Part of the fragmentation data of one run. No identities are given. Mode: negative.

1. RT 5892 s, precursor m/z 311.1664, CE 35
169.990/5
182.982/100
184.034/15
196.881/11
198.096/5
293.253/15

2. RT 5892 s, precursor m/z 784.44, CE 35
454.244/100
748.558/22

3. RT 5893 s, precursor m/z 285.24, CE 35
241.074/19
243.085/6
267.133/100
268.118/25
269.123/9

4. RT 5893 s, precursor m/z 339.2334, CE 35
183.011/96
184.045/26
197.154/9
239.225/4
275.302/12
279.125/4
295.257/10
321.218/100
323.341/14
324.242/4

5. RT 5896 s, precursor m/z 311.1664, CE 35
169.896/5
182.992/100
183.974/20
197.085/8
198.136/7
225.170/5
227.166/4
239.212/4
247.165/6
267.300/6
293.192/17

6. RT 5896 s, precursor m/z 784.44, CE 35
454.220/100
748.580/16

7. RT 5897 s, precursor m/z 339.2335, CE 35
183.032/92
184.071/9
196.933/9
239.074/5
277.262/6
311.244/6
321.245/100
322.283/5
323.357/25

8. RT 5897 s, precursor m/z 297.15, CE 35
183.049/43
184.019/7
213.219/4
253.319/100
279.332/36

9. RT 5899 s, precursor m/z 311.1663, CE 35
182.988/100
183.952/17
197.044/16
239.256/4
247.268/8
293.088/18

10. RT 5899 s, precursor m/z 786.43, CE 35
441.386/4
454.400/25
456.232/100
748.423/10
749.501/5
750.517/11

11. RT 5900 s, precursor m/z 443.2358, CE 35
183.138/7
275.190/10
277.321/9
325.684/6
335.288/19
337.176/16
349.401/9
353.407/12
369.206/7
371.219/5
383.273/9
385.228/11
387.473/100
388.314/13
398.404/6
405.084/7
407.105/39
424.979/23

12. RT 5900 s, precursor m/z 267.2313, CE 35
223.058/5
249.250/100

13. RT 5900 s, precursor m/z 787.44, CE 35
266.285/4
378.426/5
454.271/17
456.214/100
457.313/85
523.436/6
728.409/4
743.836/33
748.423/4
749.547/14
751.676/10
769.226/14
772.969/5

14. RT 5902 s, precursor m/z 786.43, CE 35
441.253/5
454.172/12
455.461/35
456.243/100
748.559/8
749.848/5
750.605/9
767.811/6

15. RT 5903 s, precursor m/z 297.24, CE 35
183.038/100
184.009/17
197.099/7
198.097/6
213.165/6
225.199/11
279.312/97

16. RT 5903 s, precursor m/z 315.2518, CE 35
297.212/100

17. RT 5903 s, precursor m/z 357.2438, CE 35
297.302/5
339.229/100
341.226/19

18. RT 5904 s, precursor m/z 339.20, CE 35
170.000/10
183.005/81
184.027/9
196.938/9
225.194/6
243.933/5
295.206/10
311.228/5
321.353/100
323.394/12

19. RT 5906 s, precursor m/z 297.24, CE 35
182.982/67
184.117/13
197.043/4
213.201/5
225.272/7
253.271/100
279.335/52

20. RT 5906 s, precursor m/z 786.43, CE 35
439.202/4
454.230/17
455.299/40
456.340/100
612.646/5
743.241/4
748.470/6
749.175/5
750.665/18

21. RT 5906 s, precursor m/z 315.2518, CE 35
253.314/99
271.091/8
279.019/7
283.271/5
297.216/100

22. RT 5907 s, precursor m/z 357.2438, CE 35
201.036/5
339.265/100
341.356/23

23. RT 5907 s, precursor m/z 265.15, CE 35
94.866/6
134.869/5
162.054/11
164.099/33
167.171/6
184.865/5
191.014/5
193.090/14
206.814/10
221.115/49
237.291/50
247.042/100
248.007/14
249.839/4

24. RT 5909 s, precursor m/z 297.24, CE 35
182.961/66
184.089/17
197.046/4
225.218/11
253.289/100
279.285/79

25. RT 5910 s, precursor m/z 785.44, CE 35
440.202/4
453.352/14
454.248/100
455.333/94
747.898/5
748.685/9
749.488/12
766.923/7

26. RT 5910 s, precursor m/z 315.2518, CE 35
225.189/5
253.287/100
255.305/5
297.174/97
298.028/5
299.084/6

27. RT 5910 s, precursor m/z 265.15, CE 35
96.893/100
197.186/8
223.279/5
237.219/4
247.052/12

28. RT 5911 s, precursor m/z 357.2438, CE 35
201.099/5
299.172/6
339.239/100
341.366/27

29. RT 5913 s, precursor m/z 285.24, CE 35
241.087/8
267.096/100
268.083/13

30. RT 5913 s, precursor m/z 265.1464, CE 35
83.043/7
155.151/8
162.925/6
167.095/9
169.085/21
180.016/13
183.913/10
191.078/7
194.011/17
197.151/49
207.129/5
213.067/9
221.266/8
223.084/47
225.021/10
235.970/10
237.296/42
247.178/100

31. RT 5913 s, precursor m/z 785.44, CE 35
454.185/100
455.344/72
748.421/6
749.487/25

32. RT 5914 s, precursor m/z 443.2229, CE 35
179.005/9
199.198/5
221.223/5
253.118/7
277.288/8
299.366/8
313.377/5
335.214/8
353.403/20
355.246/11
359.341/14
387.474/100
388.477/12
389.478/7
399.128/9
407.134/15
407.737/5
425.315/31

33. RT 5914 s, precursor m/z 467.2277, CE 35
449.284/100
450.387/30
451.479/4

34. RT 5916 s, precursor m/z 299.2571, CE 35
185.096/13
186.128/13
199.191/7
225.178/23
227.052/20
239.195/5
253.261/100
254.224/18
255.272/42
263.314/46
264.067/8
267.282/7
279.339/7
280.774/31
283.034/12

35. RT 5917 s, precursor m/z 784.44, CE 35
439.315/4
454.214/100
748.613/14

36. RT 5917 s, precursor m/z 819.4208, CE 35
596.142/5
713.581/46
745.467/56
757.433/100
775.365/67
801.262/21

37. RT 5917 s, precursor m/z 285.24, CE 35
225.166/6
241.164/15
267.034/100
268.055/16

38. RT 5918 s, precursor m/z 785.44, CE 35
439.167/5
454.204/100
455.276/65
748.425/6
749.473/19

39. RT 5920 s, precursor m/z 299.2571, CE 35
142.985/4
184.862/8
199.244/6
227.221/9
237.032/6
253.292/54
255.126/14
279.298/8
280.331/8
281.258/100
283.152/8

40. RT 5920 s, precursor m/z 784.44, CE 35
454.278/100
748.616/25

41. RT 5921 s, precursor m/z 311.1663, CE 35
182.991/100
183.964/16
197.036/15
247.180/6
249.189/6
267.172/11
293.241/15

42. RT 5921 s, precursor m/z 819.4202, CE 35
505.306/7
713.529/40
744.948/6
745.553/29
757.434/100
775.462/56
801.342/25

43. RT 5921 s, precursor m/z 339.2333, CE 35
170.039/7
183.052/82
184.129/11
196.973/13
198.034/5
225.083/4
239.000/5
295.295/10
311.203/5
321.235/100
323.252/17

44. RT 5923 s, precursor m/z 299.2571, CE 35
115.081/6
184.991/6
225.261/10
227.231/10
253.224/57
254.258/8
255.242/22
262.013/5
263.127/12
281.193/100
283.297/7

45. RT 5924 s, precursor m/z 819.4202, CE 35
477.384/6
713.438/33
745.491/27
757.401/100
775.453/51
801.136/17

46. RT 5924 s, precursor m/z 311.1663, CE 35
182.946/100
184.003/18
197.047/10
247.288/5
267.253/8
293.258/16

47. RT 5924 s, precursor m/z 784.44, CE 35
454.210/100
748.597/17

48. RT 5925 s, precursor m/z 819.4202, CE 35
462.394/4
639.566/7
713.602/31
714.527/37
745.422/27
746.580/33
757.308/100
758.486/90
775.338/37
776.423/81
782.228/8
801.421/30
802.326/21

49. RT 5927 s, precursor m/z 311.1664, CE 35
182.958/100
184.048/16
196.955/10
197.994/7
212.072/4
239.173/6
247.279/6
267.240/9
293.269/13

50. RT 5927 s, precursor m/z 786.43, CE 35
441.432/4
454.249/19
455.297/32
456.240/100
748.641/14
750.563/27

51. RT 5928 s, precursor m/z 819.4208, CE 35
713.385/31
714.604/29
745.523/20
746.576/24
757.326/100
758.361/69
775.431/37
776.325/42
801.175/12
802.176/17

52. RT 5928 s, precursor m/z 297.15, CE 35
182.946/90
183.930/17
196.952/8
213.227/6
225.270/11
251.257/4
261.943/9
279.212/100

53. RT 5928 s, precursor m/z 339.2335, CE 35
169.995/7
183.019/77
184.066/11
197.094/10
211.088/5
265.192/6
295.041/6
321.241/100

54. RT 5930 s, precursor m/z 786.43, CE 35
454.200/13
455.287/18
456.289/100
748.586/11
750.603/17

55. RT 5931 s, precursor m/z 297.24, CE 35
182.947/71
184.070/11
197.010/4
225.229/10
253.258/100
279.344/69

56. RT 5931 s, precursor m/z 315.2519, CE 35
253.276/100
270.879/5
297.297/87

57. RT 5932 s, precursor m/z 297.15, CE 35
182.980/63
183.941/9
225.149/10
253.254/100
261.967/7
279.302/53

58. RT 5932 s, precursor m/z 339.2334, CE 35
169.962/7
182.996/81
184.049/15
197.096/6
211.103/4
225.154/8
253.220/5
265.252/7
275.215/14
278.908/5
295.151/15
321.230/100
323.299/10

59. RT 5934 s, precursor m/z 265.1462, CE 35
96.862/100
247.150/4
265.144/4

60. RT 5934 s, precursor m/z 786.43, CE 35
441.165/8
454.194/17
455.346/26
456.232/100
748.524/12
750.478/10

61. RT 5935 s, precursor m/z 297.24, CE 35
183.079/67
184.050/12
196.989/4
225.177/6
253.278/100
279.240/47

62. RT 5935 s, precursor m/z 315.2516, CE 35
253.287/100
269.151/5
297.315/91
298.057/6

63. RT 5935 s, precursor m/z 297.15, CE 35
170.030/5
182.980/100
183.977/14
197.016/8
225.147/11
226.152/6
252.730/8
261.919/5
279.253/99

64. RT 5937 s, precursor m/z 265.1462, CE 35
165.997/24
177.107/9
179.122/21
197.087/16
206.812/29
208.200/17
218.907/9
220.963/24
224.122/12
237.054/51
239.163/14
247.219/100
248.117/5
249.099/13
250.152/7
262.176/7

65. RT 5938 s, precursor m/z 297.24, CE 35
182.995/58
184.006/8
225.280/7
253.237/100
279.225/47

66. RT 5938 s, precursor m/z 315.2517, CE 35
270.900/4
297.258/100

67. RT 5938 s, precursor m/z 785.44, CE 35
454.225/100
455.278/65
748.576/6
749.710/14

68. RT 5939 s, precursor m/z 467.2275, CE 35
449.323/100
450.310/36
451.318/5

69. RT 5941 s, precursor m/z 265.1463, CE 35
96.859/100

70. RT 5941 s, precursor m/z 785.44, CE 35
439.443/7
452.484/5
454.228/100
455.310/86
655.535/5
722.391/5
741.285/5
748.721/10
749.689/28
767.370/6

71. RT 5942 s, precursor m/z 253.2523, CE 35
83.068/7
114.142/5
140.950/17
154.921/6
157.947/7
169.051/8
181.087/6
195.122/9
208.877/25
211.150/7
214.863/4
217.130/11
225.253/60
235.147/61
237.198/100

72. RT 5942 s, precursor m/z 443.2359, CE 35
171.098/7
251.243/7
292.972/16
337.030/9
342.363/7
353.335/39
363.084/6
368.866/6
374.167/6
382.446/11
383.326/11
387.451/100
389.418/37
399.379/14
400.490/8
407.114/12
424.492/8
437.348/6

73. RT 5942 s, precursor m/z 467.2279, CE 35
449.333/100
450.389/28

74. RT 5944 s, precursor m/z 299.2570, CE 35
171.142/33
179.036/6
182.919/17
183.998/13
185.078/52
185.970/6
197.241/6
199.220/33
227.259/20
243.141/8
257.229/12
261.746/12
263.318/100
267.127/7
268.101/7
280.704/46
282.302/11
283.317/43

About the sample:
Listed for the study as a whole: food metagenome, blank sample
Instrument: LTQ-FT (Thermo Fisher Scientific)
This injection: organism: food metagenome; food: Liquid milk
Study: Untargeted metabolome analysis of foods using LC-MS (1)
